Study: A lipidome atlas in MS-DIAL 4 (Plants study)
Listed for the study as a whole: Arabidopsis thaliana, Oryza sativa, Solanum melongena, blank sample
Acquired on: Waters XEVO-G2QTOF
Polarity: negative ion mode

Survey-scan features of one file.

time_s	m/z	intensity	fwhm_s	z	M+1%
307	1021.508	4.1e2	2	-	-
307	946.503	2.8e2	3	-	-
307	901.557	2.6e2	4	-	-
307	866.628	6.6e2	2	-	-
307	968.666	6.3e2	3	-	-
307	1111.517	5.1e2	2	-	-
307	981.518	4.5e2	5	-	-
307	858.619	3.0e2	2	-	-
307	959.506	4.5e2	3	-	-
307	802.563	3.3e2	3	-	-
307	124.054	3.2e2	6	-	-
307	797.579	3.1e2	3	-	-
307	503.405	4.7e2	3	-	-
307	830.611	4.4e2	2	-	-
307	1014.520	4.0e2	3	-	-
307	1113.504	3.1e2	5	-	-
307	943.491	3.1e2	3	-	-
307	1000.512	2.5e2	3	-	-
307	894.651	2.4e2	5	-	-
308	1013.547	5.8e2	1	-	-
308	1037.527	3.6e2	2	-	-
308	671.472	3.2e2	5	-	-
308	1021.494	5.2e2	2	-	-
308	961.508	3.6e2	4	1	47
308	1068.513	3.6e2	3	-	-
308	627.486	3.1e2	4	-	-
308	137.010	2.6e2	2	-	-
309	960.492	5.4e2	5	-	-
309	691.448	4.3e2	5	-	-
309	134.034	3.4e2	3	-	-
309	1086.516	2.5e2	6	-	-
309	984.645	6.1e2	3	-	-
309	669.446	4.5e2	4	-	-
309	631.426	3.8e2	4	-	-
309	843.595	3.6e2	5	-	-
309	835.615	3.3e2	4	-	-
309	1457.982	2.5e2	4	-	-
310	887.659	4.8e2	4	-	-
310	845.647	4.4e2	4	-	-
310	160.975	3.1e2	2	-	-
310	1067.925	2.9e2	3	1	82
310	569.437	6.7e2	4	1	41
310	618.482	6.3e2	4	-	-
310	617.491	4.8e2	2	-	-
310	834.628	4.4e2	4	-	-
310	106.042	4.0e2	7	-	-
310	110.037	3.5e2	10	-	-
310	696.287	3.5e2	4	-	-
310	713.305	2.4e2	3	-	-
311	609.565	6.8e2	2	-	-
311	872.686	5.9e2	2	-	-
311	102.933	3.8e2	3	-	-
311	985.647	3.8e2	2	-	-
311	123.056	4.1e2	5	-	-
312	715.587	4.0e2	5	-	-
312	984.541	3.8e2	9	-	-
312	996.542	2.7e2	6	-	-
313	957.534	6.4e2	12	-	-
313	1050.531	5.3e2	13	-	-
313	1009.561	4.4e2	8	-	-
313	1019.560	3.3e2	9	-	-
313	935.515	3.1e2	13	-	-
314	255.825	6.0e2	7	-	-
314	973.539	3.9e2	12	-	-
314	1013.545	2.9e2	6	-	-
314	993.567	2.8e2	14	-	-
314	136.893	2.6e2	15	-	-
316	1043.575	3.1e2	6	-	-
317	1079.408	7.0e2	9	-	-
317	134.895	6.8e2	9	-	-
317	1039.461	5.4e2	7	-	-
317	219.845	5.3e2	17	-	-
317	1028.434	3.1e2	5	-	-
317	1046.551	3.0e2	9	-	-
317	822.597	2.6e2	12	-	-
318	1007.525	5.0e2	9	-	-
318	144.884	4.8e2	16	-	-
318	1097.480	3.9e2	9	1	55
318	1030.555	3.3e2	9	-	-
318	838.584	3.1e2	11	-	-
318	137.012	2.3e2	11	-	-
320	1074.581	6.7e2	10	-	-
320	902.694	6.5e2	7	-	-
320	810.600	5.2e2	6	-	-
320	996.571	4.7e2	10	-	-
320	962.541	4.6e2	9	-	-
320	1056.573	3.9e2	9	-	-
320	961.552	3.3e2	11	-	-
320	1056.490	2.6e2	8	-	-
320	1139.500	2.4e2	9	-	-
322	931.686	6.6e2	5	-	-
322	1021.572	5.3e2	10	-	-
322	1018.569	3.7e2	7	-	-
323	786.634	6.0e2	5	-	-
323	1001.575	5.2e2	8	-	-
323	995.567	3.6e2	7	-	-
324	1014.557	3.9e2	9	-	-
324	1052.710	3.7e2	4	-	-
325	869.609	5.6e2	8	-	-
325	1113.526	5.1e2	3	-	-
325	690.581	4.9e2	2	-	-
325	707.452	4.4e2	3	1	57
325	669.448	3.5e2	7	-	-
325	800.549	3.2e2	5	-	-
325	805.657	2.9e2	5	-	-
325	1025.693	2.7e2	4	-	-
325	815.604	2.7e2	2	-	-
325	485.284	2.3e2	4	-	-
325	1111.532	5.2e2	3	-	-
325	106.041	5.0e2	2	-	-
325	136.050	3.7e2	9	-	-
325	727.640	3.6e2	2	-	-
325	896.618	3.3e2	4	-	-
325	781.615	2.6e2	2	1	75
326	700.608	7.0e2	3	1	35
326	1112.533	6.5e2	2	-	-
326	197.808	6.3e2	3	-	-
326	707.462	5.0e2	5	-	-
326	231.933	4.0e2	7	-	-
326	696.455	3.6e2	3	-	-
326	598.472	2.4e2	2	-	-
326	981.552	5.9e2	4	-	-
326	898.705	5.7e2	3	-	-
326	810.614	5.2e2	3	-	-
326	718.597	4.9e2	2	-	-
326	952.525	3.6e2	2	-	-
326	865.648	3.3e2	4	-	-
327	717.602	6.2e2	3	-	-
327	743.621	6.1e2	3	1	59
327	195.811	5.5e2	4	-	-
327	1014.543	3.7e2	7	-	-
327	199.804	3.5e2	2	-	-
327	1012.577	3.2e2	2	-	-
327	924.630	3.2e2	3	-	-
327	142.878	3.1e2	3	-	-
327	830.610	2.9e2	3	-	-
327	874.665	2.8e2	4	-	-
327	693.451	6.6e2	9	-	-
327	816.643	4.4e2	4	-	-
327	930.516	2.8e2	2	-	-
327	231.936	2.7e2	3	-	-
327	671.460	5.6e2	5	-	-
327	123.057	3.6e2	2	-	-
327	636.401	2.9e2	1	-	-
327	1016.533	2.5e2	2	-	-
327	124.052	5.4e2	2	-	-
327	102.933	5.0e2	1	-	-
327	159.979	4.6e2	2	-	-
327	134.037	3.8e2	1	-	-
327	925.628	3.1e2	3	-	-
328	986.672	4.9e2	4	1	66
328	672.566	4.1e2	2	-	-
328	701.597	3.9e2	4	-	-
328	670.454	2.5e2	3	-	-
328	863.662	6.6e2	5	-	-
328	1011.555	2.4e2	5	-	-
328	890.682	6.0e2	3	-	-
328	797.581	5.8e2	2	1	67
328	952.511	3.2e2	3	-	-
328	924.653	2.4e2	2	-	-
328	197.810	5.9e2	4	-	-
328	702.575	5.9e2	5	-	-
328	101.935	5.2e2	7	-	-
328	231.930	3.5e2	3	-	-
328	704.586	3.3e2	3	-	-
329	1003.697	5.5e2	3	-	-
329	698.581	5.1e2	4	-	-
329	871.627	4.2e2	3	-	-
329	187.942	3.4e2	6	-	-
329	729.594	6.7e2	3	-	-
329	725.603	5.1e2	4	-	-
329	672.577	4.8e2	4	-	-
329	814.620	3.6e2	4	-	-
330	738.623	5.8e2	4	-	-
330	700.586	4.9e2	3	-	-
330	698.591	4.0e2	5	-	-
330	755.611	3.1e2	4	-	-
330	136.055	2.6e2	8	-	-
331	1103.678	6.4e2	3	-	-
331	836.627	3.3e2	4	-	-
331	852.606	3.3e2	4	-	-
331	125.035	2.5e2	14	-	-
331	148.052	2.5e2	5	-	-
331	226.898	2.4e2	7	-	-
331	1068.692	6.2e2	5	-	-
331	869.625	4.9e2	4	-	-
331	124.052	3.3e2	21	-	-
332	517.501	4.2e2	4	-	-
332	623.473	2.5e2	4	-	-
334	893.672	4.5e2	5	-	-
334	515.450	4.1e2	9	-	-
334	671.463	3.3e2	6	-	-
334	106.040	2.7e2	7	-	-
335	979.532	5.8e2	7	-	-
335	134.896	3.9e2	10	-	-
335	1079.416	3.6e2	6	-	-
335	1454.018	3.6e2	8	-	-
335	1049.529	3.3e2	9	-	-
335	199.809	2.7e2	7	-	-
336	255.822	6.5e2	4	-	-
336	978.556	5.4e2	5	-	-
336	1019.562	4.3e2	5	-	-
336	525.408	3.0e2	8	-	-
337	144.881	5.9e2	10	-	-
337	981.542	5.1e2	8	-	-
337	717.434	4.3e2	6	-	-
337	957.523	4.2e2	7	-	-
337	142.883	3.8e2	20	-	-
337	219.846	3.4e2	11	-	-
337	931.501	3.4e2	6	-	-
339	872.687	6.8e2	6	-	-
339	855.630	4.0e2	10	-	-
339	693.452	5.2e2	14	-	-
339	1455.036	4.1e2	7	-	-
339	889.668	3.5e2	5	-	-
340	693.440	6.7e2	5	-	-
340	587.502	5.6e2	8	-	-
340	671.471	4.8e2	8	-	-
340	862.650	4.4e2	8	-	-
340	134.037	3.5e2	6	-	-
341	979.699	6.4e2	5	-	-
341	874.626	5.8e2	5	-	-
341	127.049	2.7e2	13	-	-
342	144.923	4.9e2	15	-	-
343	797.605	6.8e2	8	-	-
343	868.609	4.1e2	9	-	-
343	697.610	3.7e2	5	-	-
343	995.637	3.5e2	6	-	-
343	934.627	3.5e2	5	-	-
343	156.982	2.4e2	13	-	-
344	810.598	4.4e2	6	-	-
344	113.036	3.9e2	12	-	-
344	696.617	3.4e2	6	-	-
344	782.548	3.2e2	6	-	-
344	1060.552	2.4e2	8	-	-
345	742.617	4.8e2	5	-	-
345	826.535	2.9e2	9	-	-
345	720.587	2.5e2	7	-	-
345	740.635	2.3e2	6	-	-
346	839.627	6.4e2	4	-	-
346	821.622	2.4e2	6	-	-
346	745.618	6.0e2	6	-	-
346	924.568	2.7e2	8	-	-
347	159.977	6.4e2	20	-	-
347	940.528	3.0e2	5	-	-
347	1000.697	2.8e2	9	-	-
347	148.051	2.5e2	6	-	-
348	954.732	6.6e2	7	-	-
348	565.520	6.3e2	4	-	-
348	1044.695	3.7e2	3	-	-
348	951.525	2.5e2	5	-	-
348	122.034	2.3e2	5	-	-
349	930.732	6.9e2	5	1	38
349	1056.710	4.7e2	5	1	58
349	988.643	3.5e2	6	-	-
349	485.283	3.2e2	9	-	-
349	1055.729	3.1e2	6	-	-
351	813.635	3.6e2	3	-	-
351	231.929	2.9e2	11	-	-
351	941.705	2.8e2	6	-	-
351	563.496	5.9e2	2	-	-
351	859.628	5.2e2	4	-	-
351	940.715	3.9e2	4	-	-
352	983.728	5.2e2	6	-	-
352	589.514	3.7e2	2	-	-
352	150.070	2.7e2	5	-	-
352	945.735	2.6e2	6	-	-
352	801.608	2.4e2	5	-	-
352	871.650	6.7e2	3	1	35
352	546.461	6.4e2	2	-	-
352	663.428	5.6e2	2	-	-
352	200.862	4.0e2	5	-	-
352	800.621	3.5e2	9	-	-
352	257.818	3.1e2	3	-	-
352	1147.731	4.5e2	2	-	-
352	566.442	3.5e2	4	-	-
353	558.470	7.0e2	3	-	-
353	1075.730	2.6e2	1	-	-
353	831.635	2.4e2	12	-	-
353	1096.742	6.5e2	3	-	-
353	187.943	4.8e2	5	-	-
353	943.725	3.7e2	2	-	-
353	1105.706	2.4e2	2	-	-
353	860.639	6.1e2	2	-	-
353	496.479	4.2e2	4	-	-
353	219.846	3.2e2	1	-	-
353	134.036	2.7e2	1	-	-
353	940.693	2.4e2	1	-	-
353	842.606	6.5e2	1	-	-
353	1193.714	5.4e2	4	1	97
354	844.634	6.1e2	4	-	-
354	1097.749	6.1e2	2	-	-
354	724.650	3.5e2	3	-	-
354	868.635	3.3e2	2	-	-
354	125.034	2.9e2	4	-	-
354	150.067	2.4e2	2	-	-
354	106.039	4.2e2	2	-	-
354	136.051	4.2e2	2	-	-
354	669.453	3.8e2	12	-	-
354	489.427	2.6e2	2	-	-
354	1131.711	5.0e2	6	-	-
355	546.468	4.7e2	3	-	-
355	812.610	3.9e2	6	-	-
355	1132.701	3.2e2	4	-	-
355	535.473	2.7e2	3	-	-
355	892.683	3.8e2	4	-	-
355	696.464	3.6e2	2	-	-
355	951.521	3.5e2	4	-	-
355	110.038	3.3e2	4	-	-
355	102.934	3.1e2	2	-	-
355	693.446	7.0e2	4	-	-
355	200.863	5.1e2	2	-	-
355	730.647	4.3e2	3	-	-
355	1097.732	3.8e2	2	-	-
355	850.639	3.8e2	4	-	-
355	691.443	3.4e2	3	-	-
355	589.530	2.6e2	3	-	-
356	698.638	5.2e2	2	1	34
356	257.820	3.8e2	6	-	-
356	195.813	3.2e2	6	-	-
356	148.050	2.3e2	3	-	-
356	890.683	7.0e2	5	1	53
356	1014.697	4.1e2	3	1	83
356	489.436	3.8e2	4	-	-
357	968.707	4.6e2	3	-	-
357	144.881	4.4e2	35	-	-
357	697.487	3.3e2	3	-	-
357	918.700	3.0e2	3	-	-
357	137.009	2.9e2	4	-	-
357	195.809	3.2e2	5	-	-
357	735.479	2.4e2	6	-	-
357	982.730	2.3e2	4	-	-
357	101.933	5.4e2	2	-	-
357	695.466	4.9e2	6	-	-
357	219.846	4.7e2	3	-	-
357	780.599	4.0e2	3	-	-
357	255.825	3.3e2	4	-	-
357	150.071	2.5e2	4	-	-
357	554.464	2.5e2	1	-	-
357	127.051	4.1e2	7	-	-
357	899.517	2.4e2	2	-	-
358	850.623	6.1e2	7	-	-
358	144.924	4.3e2	6	-	-
358	691.434	2.6e2	7	-	-
358	780.613	6.4e2	7	-	-
358	495.477	5.8e2	5	-	-
358	951.510	3.7e2	2	-	-
358	749.665	3.0e2	2	-	-
358	731.599	2.9e2	3	-	-
358	110.037	2.5e2	7	-	-
358	800.570	2.4e2	4	-	-
358	146.922	2.4e2	4	-	-
359	757.633	5.3e2	2	1	66
359	553.460	4.2e2	6	-	-
359	724.644	2.6e2	4	-	-
359	174.957	2.3e2	5	-	-
359	778.617	5.4e2	2	-	-
359	553.468	4.4e2	5	-	-
359	148.054	2.9e2	4	-	-
360	854.621	6.8e2	4	1	72
360	852.640	5.4e2	7	-	-
360	838.627	5.2e2	7	1	44
360	748.664	4.8e2	3	-	-
360	914.678	3.0e2	5	1	72
360	573.494	2.7e2	3	-	-
360	753.636	5.6e2	5	-	-
360	197.807	3.7e2	6	-	-
360	726.618	3.4e2	5	-	-
360	106.046	2.4e2	8	-	-
361	935.634	5.1e2	6	-	-
361	997.647	4.4e2	5	-	-
361	851.629	3.1e2	5	-	-
362	947.709	6.0e2	6	1	64
362	853.653	5.3e2	5	-	-
362	889.631	4.8e2	5	-	-
362	134.892	4.1e2	5	-	-
362	121.042	3.1e2	9	-	-
362	628.506	2.7e2	5	-	-
362	187.939	2.3e2	8	-	-
363	1045.705	6.6e2	5	1	57
363	669.440	5.3e2	7	-	-
363	590.491	4.6e2	5	-	-
363	927.554	4.5e2	6	-	-
363	320.713	3.6e2	7	-	-
363	946.569	2.4e2	6	-	-
364	1044.708	6.0e2	4	-	-
364	837.629	4.1e2	3	-	-
365	197.805	5.1e2	6	-	-
365	1055.732	4.1e2	6	1	47
365	1441.895	2.7e2	2	-	-
365	746.460	2.6e2	5	-	-
365	134.039	2.6e2	12	-	-
365	745.470	3.5e2	6	-	-
365	1036.928	3.5e2	3	-	-
366	219.845	4.5e2	8	-	-
368	123.058	4.6e2	8	-	-
368	255.823	4.2e2	9	-	-
368	729.626	3.4e2	6	-	-
370	702.610	4.2e2	6	-	-
370	871.667	4.0e2	8	-	-
